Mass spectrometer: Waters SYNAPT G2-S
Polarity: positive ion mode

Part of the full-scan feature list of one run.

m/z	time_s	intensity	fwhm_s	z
111.968	305	3.5e2	2	-
112.957	305	2.3e2	2	-
246.863	306	2.1e2	3	-
93.974	306	1.4e2	4	-
181.932	306	3.4e2	20	-
138.972	306	2.2e2	2	-
275.888	306	1.8e2	7	-
158.961	306	1.4e2	24	-
209.982	306	1.3e2	10	-
112.052	306	1.1e2	4	-
367.833	306	6.1e1	6	-
99.968	307	2.2e2	4	-
144.981	307	1.7e2	5	-
152.055	307	1.5e2	10	-
242.883	307	8.0e1	4	-
161.011	307	2.1e2	12	-
187.092	307	2.0e2	6	-
276.884	307	7.9e1	5	-
307.859	308	2.1e2	7	-
140.965	308	1.2e2	6	-
182.961	309	3.1e2	3	-
173.048	309	2.3e2	22	-
158.086	309	1.2e2	7	-
144.080	310	2.3e2	4	-
201.864	310	1.4e2	9	-
258.864	310	8.1e1	4	-
194.936	310	1.9e2	10	-
101.964	310	1.4e2	10	-
303.882	310	8.8e1	6	-
268.912	311	3.6e2	4	-
213.888	311	2.0e2	9	-
187.096	311	1.8e2	10	-
130.007	311	1.3e2	5	-
232.890	311	1.0e2	12	-
189.935	311	9.2e1	2	-
301.074	311	3.4e2	3	-
192.950	312	2.9e2	14	-
103.956	312	2.4e2	9	-
100.933	312	1.2e2	6	-
118.086	312	1.1e2	4	-
